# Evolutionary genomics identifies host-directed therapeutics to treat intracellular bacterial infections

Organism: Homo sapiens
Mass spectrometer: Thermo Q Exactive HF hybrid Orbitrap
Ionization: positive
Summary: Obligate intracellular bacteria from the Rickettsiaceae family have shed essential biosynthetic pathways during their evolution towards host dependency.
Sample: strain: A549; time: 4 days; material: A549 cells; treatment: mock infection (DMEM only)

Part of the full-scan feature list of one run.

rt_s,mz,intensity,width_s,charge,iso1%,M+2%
724,1144.0077,8.8e5,3,-,-,-
724,1125.0529,4.0e6,6,1,83,-
724,392.2279,3.9e6,187,-,-,-
724,247.2271,3.5e6,3,2,25,-
724,247.4778,2.4e6,3,-,-,-
724,253.9815,2.1e6,3,-,-,-
724,958.9203,1.9e6,4,1,70,-
724,478.3896,1.8e6,52,1,29,-
724,391.2844,1.5e6,68,-,-,-
724,327.0081,1.5e6,85,-,-,-
724,301.7879,1.5e6,4,-,-,-
724,652.6721,1.4e6,54,-,-,-
724,577.5197,1.2e6,5,-,-,-
724,603.5351,1.1e6,3,-,-,-
724,667.6911,8.0e5,51,-,-,-
725,1111.0361,4.3e6,5,1,72,-
725,1241.0225,1.1e6,3,1,91,-
725,689.6452,1.0e6,4,1,44,-
725,482.4055,9.2e5,76,-,-,-
725,936.8958,9.1e6,3,1,72,26
725,751.5625,4.5e6,63,-,-,-
725,932.9036,2.8e6,4,1,80,32
725,967.8685,2.5e6,4,1,43,-
725,906.8864,2.0e6,4,1,78,-
725,624.6410,1.6e6,60,1,49,-
725,240.7233,1.3e6,3,-,-,-
725,1006.9698,1.1e6,4,-,-,-
725,566.5704,9.9e5,10,-,-,-
725,240.7309,9.3e5,3,-,-,-
725,480.2807,8.8e5,65,-,-,-
725,526.4319,8.6e5,67,-,-,-
725,240.9743,8.2e5,3,-,-,-
725,1081.0292,8.2e5,5,-,-,-
726,997.9357,5.6e6,9,-,-,-
726,436.2545,2.1e6,74,-,-,-
726,639.6598,1.1e6,9,-,-,-
726,1092.9846,8.9e6,5,1,77,-
726,1118.9964,3.3e6,6,1,78,-
726,1034.9453,2.2e6,3,1,93,-
726,1151.0674,1.7e6,5,1,61,-
726,1137.0524,1.5e6,5,1,71,-
726,1145.0147,1.0e6,5,-,-,-
726,984.9344,9.2e5,8,-,-,-
726,341.2436,8.8e5,39,-,-,-
727,673.6496,9.0e5,3,-,-,-
727,1008.9346,2.8e6,3,1,80,-
728,1031.0111,5.7e6,3,1,70,-
728,1004.9971,3.3e6,3,1,81,30
728,1057.0318,2.9e6,3,1,79,-
728,951.8690,1.6e6,3,1,85,30
728,647.6341,1.3e6,3,1,57,-
728,903.8737,8.2e5,4,1,66,-
728,1146.0192,8.0e5,5,-,-,-
728,1281.0528,4.9e6,3,1,99,43
728,1054.9716,4.0e6,4,1,86,-
728,894.8858,3.7e6,3,1,64,22
728,950.9101,1.8e6,3,1,62,-
728,675.6652,1.3e6,3,-,-,-
728,925.8548,1.2e6,2,1,60,-
728,929.8892,1.1e6,3,1,69,-
728,535.5091,1.0e6,3,-,-,-
728,1007.8977,1.0e6,3,-,-,-
728,1365.1467,9.6e5,3,1,86,62
729,1074.9761,2.0e6,4,1,74,-
729,1080.9826,1.5e6,4,1,78,-
729,1351.1326,9.8e5,2,1,114,67
729,1010.9477,1.8e6,6,1,63,-
729,1133.0602,1.6e6,3,1,77,-
729,998.9470,9.3e6,5,1,65,-
729,1113.0521,8.8e6,3,1,76,-
729,1127.0671,8.5e6,3,1,90,-
729,520.5093,2.5e6,106,-,-,-
729,1107.0479,2.2e6,4,1,98,-
729,1153.0839,2.2e6,4,1,75,-
729,1139.0671,2.2e6,4,1,70,-
729,301.7876,1.2e6,2,-,-,-
729,1027.9035,1.1e6,3,1,63,-
729,260.7384,8.8e5,3,2,33,-
730,960.9354,4.8e6,3,1,75,-
730,1021.9138,4.2e6,2,-,-,-
730,1093.0274,2.0e6,1,1,81,-
730,986.9528,1.9e6,4,1,65,-
730,254.2345,1.8e6,3,2,32,-
730,254.4853,1.4e6,3,-,-,-
730,254.2431,1.4e6,3,2,31,-
730,848.7703,1.3e6,14,-,-,-
730,254.4938,1.1e6,3,-,-,-
730,1413.2437,9.3e5,3,1,91,-
730,903.8204,9.2e5,16,-,-,-
730,905.8353,8.9e5,18,-,-,-
730,1179.0979,8.6e5,5,1,78,-
730,964.9269,1.0e7,3,1,71,28
730,1094.9998,8.1e6,4,1,79,-
730,934.9180,3.3e6,4,1,72,29
730,780.7598,3.1e6,2,1,63,25
730,995.8989,2.5e6,3,-,-,-
730,850.7858,1.6e6,14,1,46,-
730,1570.5047,1.4e6,2,1,55,-
730,1036.0088,1.2e6,2,-,-,-
730,475.4148,1.1e6,14,-,-,-
730,1062.9748,1.1e6,5,1,94,-
730,247.7308,1.0e6,3,2,39,-
730,247.7389,8.6e5,3,-,-,-
730,1569.5004,8.1e5,2,-,-,-
730,247.9817,7.9e5,3,-,-,-
731,548.5041,9.2e6,26,1,36,10
731,1543.4852,7.0e6,2,1,112,70
731,1121.0142,4.1e6,4,1,89,-
731,1012.9646,2.1e6,4,1,75,-
731,1109.0579,1.6e6,5,1,49,-
731,418.2802,1.2e6,47,-,-,-
731,1050.0238,1.2e6,2,-,-,-
731,225.2094,9.4e5,43,-,-,-
731,612.5568,9.3e5,27,-,-,-
731,1439.2600,7.9e5,4,1,110,-
731,876.8018,3.1e6,19,1,66,-
731,1036.9633,2.5e6,6,1,83,-
731,1082.9976,2.1e6,3,1,81,-
731,1147.0271,1.4e6,4,-,-,-
731,701.6806,1.3e6,2,1,35,-
731,902.8175,1.3e6,20,-,-,-
731,906.8451,8.4e5,14,-,-,-
732,1056.9861,5.8e6,3,1,95,-
732,1045.0283,5.5e6,2,1,83,-
732,1004.9554,8.6e6,3,1,67,28
732,1059.0458,7.3e6,3,1,80,-
732,1020.0148,3.4e6,2,1,41,-
732,1085.0633,1.8e6,3,1,71,-
732,563.5401,1.7e6,3,1,35,-
732,675.6652,1.5e6,3,1,56,-
732,979.9018,1.5e6,3,1,86,-
732,957.9209,1.1e6,3,-,-,-
732,419.3158,9.0e5,50,-,-,-
733,922.9168,5.6e6,3,1,69,21
733,1033.0277,5.3e6,4,1,80,-
733,1076.9934,4.2e6,4,1,86,-
733,953.8872,1.7e6,3,1,57,-
733,1263.1885,1.4e6,2,1,102,52
733,1441.2746,1.1e6,4,1,81,-
733,1007.0138,1.0e6,3,1,77,-
733,931.9046,1.0e6,3,-,-,-
733,649.6495,8.8e5,2,-,-,-
733,506.4210,8.2e5,52,-,-,-
733,1167.0986,1.5e6,3,1,82,-
733,1155.0986,4.1e6,3,1,77,-
733,1141.0830,3.7e6,3,1,80,-
733,1123.0286,3.0e6,4,1,75,-
733,664.4575,1.5e6,54,-,-,-
733,1181.1155,1.4e6,4,1,102,-
733,1111.0744,1.2e6,4,1,76,-
733,677.6804,1.1e6,3,1,57,-
733,1247.0878,9.7e5,3,1,91,38
733,1064.9920,9.6e5,7,1,89,-
733,1273.1037,8.2e5,3,1,101,-
734,1129.0830,5.6e6,3,1,74,32
734,1115.0673,5.2e6,3,1,74,35
734,1103.0674,4.6e6,2,1,73,26
734,988.9668,3.7e6,3,1,80,30
734,1090.0552,3.4e6,3,1,39,-
734,1079.0074,2.9e6,6,1,74,-
734,1135.0743,1.4e6,6,1,65,-
734,1015.9860,1.2e6,5,-,-,-
734,1121.0601,1.1e6,2,1,87,-
734,1149.0402,9.3e5,3,1,94,-
734,462.3065,8.3e5,38,-,-,-
734,962.9497,4.1e6,3,1,70,26
734,993.9596,2.7e6,2,-,-,-
734,936.9341,1.1e6,2,1,83,-
735,1085.0149,2.8e6,3,1,81,-
735,1040.9952,1.1e6,4,1,76,-
735,249.2538,8.2e5,40,-,-,-
735,1058.9979,2.6e6,3,1,86,-
735,1074.0659,1.9e6,2,-,-,-
735,1014.9822,1.4e6,5,-,-,-
735,338.3417,1.1e6,22,1,28,-
736,1028.9935,7.6e6,4,1,69,-
736,1047.0468,5.4e6,2,1,82,27
736,1087.0778,3.2e6,3,1,79,-
736,981.9187,1.4e6,3,1,58,-
736,1113.0917,1.3e6,3,1,65,-
736,1209.1480,9.5e5,3,1,90,-
736,703.6964,9.4e5,3,1,59,-
736,1105.0207,8.0e5,4,1,85,-
736,950.9480,8.8e6,3,1,73,25
736,1125.0488,6.7e6,3,1,75,-
736,1061.0598,5.9e6,3,1,86,31
736,1055.0071,4.2e6,5,1,72,-
736,1035.0435,2.5e6,2,1,71,24
736,1169.1145,2.4e6,3,1,88,-
736,1021.0288,2.3e6,2,1,73,25
736,1081.0224,1.7e6,5,1,71,-
736,677.6811,1.1e6,3,-,-,-
737,1331.2507,4.9e6,2,1,109,60
737,1183.1303,2.5e6,3,1,97,-
737,1143.0985,2.3e6,3,1,82,40
737,1048.0049,2.7e6,2,1,40,-
737,1157.1144,2.4e6,3,1,86,34
737,990.9820,1.5e6,3,1,80,34
737,1016.9991,1.2e6,2,1,81,-
738,1113.0419,1.2e6,2,1,86,-
738,1087.0302,1.3e6,2,1,92,-
739,1031.0099,4.9e6,3,1,73,-
739,1057.0232,1.7e6,6,1,74,-
739,1127.0660,6.7e6,3,1,84,-
739,1004.9945,5.4e6,3,1,76,29
739,1211.1623,1.4e6,3,1,90,-
739,1197.1464,1.3e6,3,1,93,-
739,1115.1075,1.2e6,2,1,79,-
739,1075.0786,1.1e6,2,1,78,26
739,1153.0792,1.1e6,3,1,87,-
739,1101.0488,8.0e6,3,1,78,35
739,979.9827,2.5e6,2,1,35,13
739,1185.1456,1.8e6,3,1,79,33
739,1171.1305,1.8e6,3,1,83,31
739,1089.0925,1.5e6,2,1,78,31
739,230.1753,9.6e5,39,-,-,-
740,1399.3136,3.2e6,2,1,102,61
740,1076.0330,1.4e6,2,1,32,-
741,1059.0412,1.1e6,3,1,74,-
741,492.4053,1.0e6,46,-,-,-
742,1155.0972,1.1e6,3,1,82,-
742,1034.0303,1.0e6,3,-,-,-
742,1129.0805,2.5e6,3,1,90,37
763,228.1052,1.7e6,33,1,10,-
763,235.2382,9.3e5,12,1,13,23
764,353.1573,1.3e6,4,1,17,-
764,368.4254,1.0e6,3,1,31,-
764,397.1838,1.0e6,5,1,18,-
764,331.2095,7.9e5,3,1,16,-
765,226.9518,1.3e6,4,-,-,-
765,430.9143,9.5e5,2,1,7,-
765,245.2703,9.8e5,2,1,13,-
765,242.1210,9.3e5,3,1,11,-
